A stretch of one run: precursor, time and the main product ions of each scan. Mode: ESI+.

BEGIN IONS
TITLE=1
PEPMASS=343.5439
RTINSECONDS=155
86.0483 76
112.0268 25
116.0102 46
120.0174 22
127.0213 12
132.0341 15
141.0435 14
142.0284 36
154.0230 11
155.0034 11
156.0003 43
157.0062 9
157.0328 9
164.0045 18
169.0262 20
183.0239 34
183.0605 14
186.0453 11
187.0493 13
197.0113 21
197.0335 18
214.0304 16
216.0302 18
217.0376 9
224.9921 22
229.0464 100
230.0439 14
252.9670 11
END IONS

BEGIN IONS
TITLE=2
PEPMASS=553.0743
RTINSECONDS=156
200.0411 11
228.0243 6
229.0436 19
325.0329 4
326.0527 100
327.0551 16
END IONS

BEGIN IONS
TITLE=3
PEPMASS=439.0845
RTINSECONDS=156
86.0473 34
98.0063 5
116.0090 19
183.0592 51
184.0623 5
211.0418 100
212.0446 8
229.0443 32
230.0457 5
296.0929 4
324.0744 54
325.0769 8
326.0529 35
327.0570 5
439.0845 89
END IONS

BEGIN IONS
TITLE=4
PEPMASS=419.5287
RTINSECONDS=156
86.0462 7
116.0086 4
120.0170 9
127.0206 7
132.9924 4
155.0036 19
183.0582 9
212.9841 16
217.0282 16
230.0023 100
231.0046 11
240.0553 4
245.0110 13
252.0127 9
337.0653 32
338.0677 5
365.0460 27
366.0508 4
399.0141 9
END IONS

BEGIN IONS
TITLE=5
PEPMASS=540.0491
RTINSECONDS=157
86.0463 16
125.9875 5
141.0282 6
155.0383 10
183.0206 8
183.0565 14
195.0148 4
200.0396 67
201.0436 6
211.0396 7
215.0326 100
216.0353 11
228.0215 21
294.0403 5
308.0462 7
312.0416 4
316.0322 7
391.0480 4
409.0429 6
418.0382 6
537.0446 6
END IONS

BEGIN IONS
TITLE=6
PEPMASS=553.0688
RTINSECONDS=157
86.0462 5
141.0284 4
155.0384 5
183.0189 3
200.0391 18
228.0221 6
229.0413 31
230.0453 3
325.0298 4
326.0495 100
327.0521 18
360.0183 5
437.5244 11
438.0294 5
END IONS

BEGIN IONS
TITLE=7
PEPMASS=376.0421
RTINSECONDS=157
86.0450 7
116.0081 12
120.0158 32
166.9967 3
183.0564 9
217.0249 26
229.0413 100
230.0439 9
232.9844 3
244.0498 6
245.0084 17
263.0137 3
376.0406 30
END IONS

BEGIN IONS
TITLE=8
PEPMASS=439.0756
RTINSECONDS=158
86.0456 58
87.0467 3
98.0053 7
116.0060 26
125.9865 4
183.0551 57
184.0598 5
185.0691 5
211.0368 100
212.0401 11
213.0501 7
229.0397 42
230.0398 4
296.0899 5
324.0686 60
325.0708 10
326.0456 40
327.0493 11
439.0758 85
END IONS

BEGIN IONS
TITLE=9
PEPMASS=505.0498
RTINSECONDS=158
83.9945 4
86.0454 14
101.0129 6
115.0230 6
116.0082 5
120.0150 4
132.9891 5
136.0030 24
169.0453 6
197.0271 7
198.0212 8
212.9792 13
214.0499 6
215.0308 7
226.0033 28
227.0074 3
229.0394 70
229.9978 100
230.0428 6
231.0001 13
249.0340 7
325.0256 7
339.0346 9
438.0510 5
468.0162 8
END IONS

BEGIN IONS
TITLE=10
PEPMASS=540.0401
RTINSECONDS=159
83.9935 4
86.0450 23
98.0043 4
125.9864 3
126.0208 4
141.0261 7
155.0361 14
167.0309 4
183.0157 8
183.0540 15
195.0130 5
200.0363 59
201.0263 7
211.0368 10
215.0285 100
216.0330 13
228.0178 13
229.0163 3
294.0337 6
308.0424 7
312.0365 5
316.0295 8
391.0409 4
409.0339 5
418.0308 7
537.0396 5
END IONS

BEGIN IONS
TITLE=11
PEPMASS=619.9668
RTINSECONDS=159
86.0428 4
101.9966 5
116.0057 23
120.0139 17
166.9915 18
184.9957 24
217.0220 68
218.0244 9
229.0334 4
232.9766 30
245.0046 62
246.0061 11
260.9576 17
263.0071 10
264.0092 4
326.0433 5
339.9618 10
357.9657 14
360.0124 100
361.0143 23
458.9798 8
476.9812 9
486.9581 7
504.9614 14
505.9547 4
601.9622 4
618.0495 7
619.9653 10
END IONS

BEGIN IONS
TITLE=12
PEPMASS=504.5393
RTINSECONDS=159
86.0447 20
101.0113 6
115.0199 7
116.0067 14
120.0137 14
127.0167 8
132.9868 6
136.0019 34
155.0006 7
169.0435 8
181.0035 5
197.0273 13
198.0213 13
199.0086 5
212.9773 10
214.0466 7
215.0275 17
216.0328 9
226.0031 32
229.0385 31
229.9964 100
230.9964 11
246.9841 7
272.0208 6
291.9826 7
325.0249 10
339.0350 8
468.0102 10
END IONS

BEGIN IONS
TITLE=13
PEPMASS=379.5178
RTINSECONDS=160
83.9940 19
101.9970 45
118.0207 100
119.0243 9
120.0140 37
141.0266 8
143.0405 59
169.0090 14
169.0432 10
171.0230 44
183.0179 17
197.0277 7
199.0050 24
217.0220 82
218.0259 10
226.9874 52
227.9889 7
229.0012 35
245.0028 76
246.0065 10
247.0037 8
268.0302 48
316.0055 11
326.0068 23
342.0115 9
344.0095 69
345.0107 12
373.9859 7
END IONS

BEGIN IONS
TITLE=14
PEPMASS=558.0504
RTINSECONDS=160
171.0589 3
199.0415 3
263.0062 28
264.0089 3
327.0439 3
360.0108 100
361.0136 22
END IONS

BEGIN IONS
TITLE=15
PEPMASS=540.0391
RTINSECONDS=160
86.0445 25
120.0161 5
125.9844 8
141.0262 8
155.0363 14
167.0325 4
169.0450 4
183.0194 7
183.0518 16
184.0543 3
186.0288 5
195.0101 8
200.0356 50
201.0194 19
211.0329 10
215.0283 100
216.0299 5
228.0186 17
229.0378 4
230.0011 4
294.0325 6
308.0438 9
316.0320 6
365.0690 4
409.0415 8
418.0297 6
537.0361 5
538.0337 5
END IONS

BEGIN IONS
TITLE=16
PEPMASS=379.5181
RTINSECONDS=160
83.9936 24
101.9963 52
118.0206 93
120.0152 42
141.0260 14
143.0421 66
169.0084 16
169.0452 10
171.0225 52
172.0266 6
183.0179 27
194.0211 7
199.0054 27
217.0219 100
218.0242 8
226.9867 62
227.9902 8
229.0005 35
245.0042 72
246.0073 9
247.0014 11
268.0287 50
316.0079 10
326.0068 20
342.0090 11
344.0084 73
345.0120 10
373.9833 7
END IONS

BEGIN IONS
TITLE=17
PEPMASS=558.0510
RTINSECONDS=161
171.0590 4
199.0413 3
229.0382 4
263.0051 25
264.0096 5
327.0458 4
360.0114 100
361.0144 20
END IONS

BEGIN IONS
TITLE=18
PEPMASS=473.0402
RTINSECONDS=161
120.0144 8
217.0226 18
229.0374 100
230.0400 11
245.0035 12
246.0049 3
376.0342 7
473.0421 12
END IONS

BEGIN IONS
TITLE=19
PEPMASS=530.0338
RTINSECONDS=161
120.0143 5
127.0169 18
154.9993 20
229.0380 100
230.0403 12
274.0161 4
301.9982 12
376.0347 8
399.0029 4
530.0340 18
END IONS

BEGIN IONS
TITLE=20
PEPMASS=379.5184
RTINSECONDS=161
83.9941 24
86.0446 11
101.9951 52
118.0203 89
120.0151 42
141.0257 28
143.0412 81
144.0436 13
146.0198 7
169.0091 19
169.0426 13
171.0228 50
183.0170 26
194.0221 11
199.0051 33
217.0219 71
226.9861 68
229.0026 37
245.0047 89
246.0041 10
246.9990 10
268.0303 60
269.0298 9
316.0035 22
326.0069 24
342.0117 18
344.0108 100
345.0074 19
END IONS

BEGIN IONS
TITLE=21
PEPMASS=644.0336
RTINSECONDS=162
86.0459 9
116.0055 6
120.0126 12
127.0169 27
155.0003 25
171.0242 5
183.0585 5
199.0047 14
215.0308 7
217.0255 9
226.9894 17
229.0377 100
230.0402 11
244.0078 6
245.0056 12
268.0317 6
283.9956 6
301.9996 11
341.0073 9
344.0092 35
345.0141 10
360.0172 6
376.0381 8
387.0434 6
530.0383 65
531.0373 19
588.0093 36
589.0186 18
END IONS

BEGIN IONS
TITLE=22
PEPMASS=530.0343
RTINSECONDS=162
120.0144 4
127.0172 14
154.9993 19
229.0381 100
230.0407 11
274.0166 3
301.9987 11
376.0361 7
399.0041 3
530.0340 17
END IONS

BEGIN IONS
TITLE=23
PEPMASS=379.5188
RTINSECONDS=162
83.9922 18
86.0448 79
101.9965 100
116.0041 18
118.0199 78
119.0214 18
120.0145 65
128.0366 18
129.9786 22
135.9994 17
143.0392 71
163.0357 21
169.0424 21
171.0209 28
197.0255 18
199.0097 36
206.0274 36
217.0212 66
226.9823 63
228.9994 79
229.0349 29
244.0031 22
245.0034 63
268.0345 33
326.0090 25
344.0090 47
345.0082 19
378.0117 43
END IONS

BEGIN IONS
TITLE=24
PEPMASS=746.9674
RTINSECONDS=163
86.0448 20
120.0145 9
136.0040 7
147.0359 11
154.9995 8
183.0546 12
211.0352 10
213.0218 7
215.0291 18
229.0354 19
229.9950 11
230.0426 7
244.0008 9
244.0454 17
244.9856 11
247.0286 7
326.0420 11
356.9442 7
360.0161 6
429.9822 20
430.4898 7
440.0301 10
653.0308 8
705.9507 11
706.4597 7
744.0233 14
745.0084 8
746.9681 100
END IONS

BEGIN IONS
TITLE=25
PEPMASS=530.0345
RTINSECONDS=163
120.0141 6
127.0172 22
154.9990 24
215.0291 4
229.0382 100
230.0413 13
274.0165 3
301.9980 13
376.0359 8
399.0016 5
530.0366 16
END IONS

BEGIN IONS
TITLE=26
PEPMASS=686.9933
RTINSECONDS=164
86.0453 11
120.0154 21
157.0142 10
166.9917 12
170.9872 8
183.0534 7
184.9970 6
188.9896 10
189.9959 6
207.0051 8
211.9931 13
216.9740 23
217.9790 10
229.0377 100
229.9945 14
230.0432 18
234.9888 9
243.0086 7
287.9734 13
308.9925 15
313.9920 8
331.0085 7
440.0313 19
515.9597 7
533.9570 6
534.9985 8
684.0301 10
685.0378 11
END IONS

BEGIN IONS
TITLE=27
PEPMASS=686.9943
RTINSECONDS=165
86.0456 43
120.0103 11
155.0000 12
166.9945 8
183.0546 22
183.9758 11
184.9974 12
211.9911 13
212.9907 9
215.0302 26
216.9745 9
217.9834 15
229.0401 100
230.0004 30
230.0396 11
243.0100 15
244.0024 33
244.9807 11
323.0024 9
326.0492 10
342.9638 10
378.0252 9
440.0315 19
441.0273 14
441.1009 12
455.0584 9
684.0320 17
685.0265 37
END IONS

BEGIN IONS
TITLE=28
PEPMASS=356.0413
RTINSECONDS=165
83.9930 37
86.0458 100
94.9606 13
98.0110 16
101.9985 14
120.0102 17
132.0326 92
133.0269 17
144.0505 13
166.9845 12
167.9768 14
194.0141 67
197.0281 31
217.9658 14
219.9363 14
225.0151 14
227.0189 13
237.0038 22
237.9103 13
239.0544 14
243.0435 26
244.0432 21
265.0222 15
271.9718 12
277.0316 12
300.9415 15
336.9727 21
354.0427 12
END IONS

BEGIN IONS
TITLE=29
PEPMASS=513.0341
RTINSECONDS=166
83.9929 9
86.0448 9
101.0122 4
116.0066 7
118.0209 7
120.0151 25
125.9868 6
167.0305 5
171.0593 22
195.0120 5
196.0146 4
197.0258 5
199.0036 4
199.0420 7
217.0260 11
226.9852 12
228.9986 4
229.0392 12
233.0466 4
244.0053 5
244.9896 100
245.9962 8
326.0102 6
342.0139 13
344.0090 16
405.4944 4
455.0431 11
456.0449 5
END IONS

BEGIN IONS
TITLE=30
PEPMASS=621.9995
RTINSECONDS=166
86.0452 43
110.0105 6
116.0076 16
120.0151 15
141.0261 13
154.9979 6
156.0175 9
183.0196 6
186.0277 5
187.0102 7
200.9919 5
201.0203 100
202.0287 15
217.0235 11
227.0002 5
229.0020 37
229.0334 10
230.0002 6
244.0069 5
245.0110 7
246.0096 5
279.0294 9
343.9737 82
344.9765 14
360.0171 8
429.0170 18
457.0069 16
458.0037 7
END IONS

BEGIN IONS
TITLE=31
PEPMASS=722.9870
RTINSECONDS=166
86.0457 20
101.9977 19
116.0066 14
120.0140 18
146.0047 33
155.0059 16
157.0130 12
166.9939 20
183.0536 13
184.9928 17
197.0311 13
211.9958 30
215.0298 13
229.0384 100
229.9943 15
230.0444 14
239.0177 13
244.9937 15
263.0049 15
288.9552 20
326.0419 12
344.0082 11
382.9464 11
397.9618 11
440.0362 42
640.0390 11
672.9489 15
719.4539 12
END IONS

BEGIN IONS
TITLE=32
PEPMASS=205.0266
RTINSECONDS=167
108.9664 2
127.0417 3
177.2268 2
178.0281 32
179.0346 2
193.9148 5
196.0327 3
197.0379 3
205.0278 100
END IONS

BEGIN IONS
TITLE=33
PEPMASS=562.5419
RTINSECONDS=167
83.9946 11
86.0453 8
118.0222 38
120.0151 53
125.9850 10
167.0332 9
171.0604 56
172.0623 10
195.0130 27
199.0062 41
199.0431 44
217.0231 32
226.9881 48
229.0023 15
245.0046 27
292.0186 21
326.0077 19
341.0274 10
342.0114 27
343.0131 7
344.0119 100
345.0112 19
391.0235 18
405.0117 19
427.0607 14
455.0402 30
472.0577 11
560.0275 17
END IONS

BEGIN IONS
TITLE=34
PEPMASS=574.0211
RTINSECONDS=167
86.0460 4
110.0092 5
116.0064 13
120.0146 5
125.9867 4
171.0607 21
187.0121 13
197.0282 4
199.0435 21
217.0228 4
223.0352 3
229.0408 6
245.0095 5
342.0113 4
344.0193 5
426.0092 4
426.5099 6
455.0496 4
474.5114 100
475.0125 55
475.5116 21
476.0157 4
476.9588 3
480.0215 4
507.9932 8
525.9988 4
END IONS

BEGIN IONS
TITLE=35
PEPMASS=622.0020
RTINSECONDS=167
86.0458 69
120.0143 18
156.0222 13
183.0202 11
187.0118 8
201.0202 100
202.0225 13
211.0429 10
215.0298 11
217.0129 10
218.0312 8
229.0027 47
229.0396 20
230.0002 8
244.0060 9
245.0033 20
272.0298 8
279.0250 25
283.9811 13
326.0467 23
343.9754 92
344.9778 10
394.0001 11
429.0220 20
457.0054 45
458.0182 11
619.0209 8
621.9988 13
END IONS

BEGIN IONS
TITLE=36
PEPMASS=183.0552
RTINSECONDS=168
85.0131 8
141.8887 5
156.0567 100
157.0614 14
161.0162 4
183.0552 44
END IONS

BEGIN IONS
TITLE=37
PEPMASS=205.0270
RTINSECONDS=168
105.0092 3
145.9828 4
155.9923 4
178.0283 18
179.0360 7
205.0275 100
END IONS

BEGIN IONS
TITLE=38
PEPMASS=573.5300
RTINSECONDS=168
86.0457 5
171.0613 18
199.0421 7
217.0245 3
229.0412 3
244.0052 3
426.0101 6
474.5107 100
475.0109 70
475.5124 12
480.0222 5
507.9873 3
END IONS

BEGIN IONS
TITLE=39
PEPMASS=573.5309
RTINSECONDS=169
86.0472 6
116.0090 6
171.0599 19
195.0116 4
199.0422 8
217.0237 4
229.0385 6
230.0015 3
344.0136 3
345.0151 3
425.0087 3
426.0077 10
426.5100 4
449.0290 3
474.5116 100
475.0110 75
475.5173 12
END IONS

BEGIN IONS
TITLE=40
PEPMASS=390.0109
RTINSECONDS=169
83.9948 17
86.0466 86
90.9998 5
120.0158 100
121.0161 8
128.9995 5
132.0313 76
165.9994 83
166.9976 11
171.0621 8
183.9772 5
185.9980 22
197.0292 27
230.9955 54
235.0071 5
239.9894 6
244.9930 5
247.9111 6
248.9895 5
258.9814 7
279.0320 15
289.0037 6
299.9021 5
300.9287 5
346.9237 6
348.1789 5
348.9232 6
387.9886 8
END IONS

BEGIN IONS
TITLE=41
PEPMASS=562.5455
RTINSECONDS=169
83.9938 9
118.0217 45
120.0148 20
125.9897 7
171.0608 69
181.0031 6
195.0134 9
199.0052 30
199.0428 46
217.0241 19
226.9893 58
227.9916 8
229.0029 15
229.0401 8
245.0061 9
247.0047 7
292.0189 25
326.0115 10
341.0244 8
342.0120 20
344.0127 100
345.0156 19
391.0255 13
405.0164 12
427.0628 8
454.0098 8
455.0393 20
472.0612 8
END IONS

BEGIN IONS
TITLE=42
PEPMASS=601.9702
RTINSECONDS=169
86.0451 25
116.0072 49
120.0158 100
146.0049 7
154.9997 8
166.9918 28
208.9892 8
211.0339 7
217.0222 84
222.9575 8
226.9540 7
228.9875 7
229.0365 19
244.0050 7
245.0022 45
263.0028 16
265.0228 19
311.9984 9
339.9656 75
340.9691 10
341.9633 7
360.0148 51
361.0176 10
458.9814 39
459.9782 8
486.9748 38
487.9715 10
600.4572 7
END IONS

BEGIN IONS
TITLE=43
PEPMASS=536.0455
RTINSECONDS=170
195.0120 5
229.0386 28
308.0102 6
326.0469 100
327.0483 17
328.0583 3
END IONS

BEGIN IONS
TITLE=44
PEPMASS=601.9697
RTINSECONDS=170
86.0460 19
116.0070 48
120.0167 27
139.0140 11
165.9756 13
166.9970 45
181.0029 14
211.0380 13
216.0230 12
217.0236 100
218.0249 33
245.0042 53
245.9989 10
258.9998 11
265.0261 22
266.0260 11
292.9934 11
331.9446 16
339.9636 50
340.9695 14
360.0138 81
361.0193 12
439.0601 11
440.9903 11
458.9755 17
459.9797 15
486.9664 29
487.9756 10
END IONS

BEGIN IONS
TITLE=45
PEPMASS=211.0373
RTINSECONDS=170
86.0492 3
96.0265 4
97.9973 8
105.0145 4
127.0187 5
153.9942 10
154.9990 3
167.0687 6
182.0120 6
183.0553 18
185.0652 2
196.9824 6
211.0381 100
END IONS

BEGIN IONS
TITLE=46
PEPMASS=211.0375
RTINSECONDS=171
86.0454 11
98.0402 3
114.0340 9
122.9800 2
134.9859 5
138.0585 5
154.0042 6
183.0546 13
186.8878 4
187.9731 6
211.0359 100
END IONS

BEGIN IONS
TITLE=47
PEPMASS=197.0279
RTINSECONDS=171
78.9497 6
83.9933 7
113.9241 6
124.0404 8
136.0289 4
142.8935 3
150.9686 4
153.9856 5
154.0146 5
154.9924 3
169.0462 21
170.0458 6
175.9266 7
190.9607 4
197.0292 100
END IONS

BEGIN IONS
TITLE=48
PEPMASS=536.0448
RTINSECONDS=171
86.0463 15
120.0143 10
147.9778 8
148.9881 5
167.0200 5
183.0153 7
200.0392 8
214.0179 5
214.9972 6
215.0269 9
219.9461 5
227.1860 5
229.0420 23
244.9861 6
279.0426 5
280.9749 5
292.0615 5
308.0170 5
323.9925 6
326.0476 100
327.0508 8
328.0564 5
340.6646 5
406.3930 7
433.4777 4
461.0541 6
489.0287 5
533.9604 5
END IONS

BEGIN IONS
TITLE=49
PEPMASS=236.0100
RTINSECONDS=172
79.0041 10
91.0009 9
101.9563 8
118.0572 10
119.9800 8
120.0147 100
121.0151 12
129.9973 8
148.9418 8
148.9818 7
166.0004 57
166.0433 8
166.9986 6
190.0276 32
191.0296 8
192.9905 10
204.9358 5
208.9566 8
208.9722 7
210.9769 8
214.9751 10
215.0501 9
END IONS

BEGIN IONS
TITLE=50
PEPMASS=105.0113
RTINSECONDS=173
76.9924 9
79.0068 5
80.0039 7
102.9970 27
105.0096 100
END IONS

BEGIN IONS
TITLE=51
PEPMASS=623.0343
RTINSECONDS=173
86.0462 5
156.0200 4
166.9957 6
211.9995 12
215.0331 4
228.9847 3
229.0405 100
229.9981 3
230.0391 5
231.0388 3
245.0058 5
281.0092 9
282.0079 5
308.9891 5
326.0456 5
355.9914 4
395.0021 9
440.0329 13
441.0389 4
477.7602 4
567.4638 3
577.0645 3
606.0187 17
607.0132 6
END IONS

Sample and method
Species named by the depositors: Homo sapiens
Instrument: maXis
Preparation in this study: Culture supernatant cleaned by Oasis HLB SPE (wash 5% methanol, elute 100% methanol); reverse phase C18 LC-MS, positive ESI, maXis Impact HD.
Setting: aerobic
Medium: tryptic soy broth
Material: culture supernatant
Extract: SPE, 100% methanol elution
Method: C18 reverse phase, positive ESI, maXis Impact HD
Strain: Escherichia coli MS 110-3
Dataset: HMP cultures full set
MassIVE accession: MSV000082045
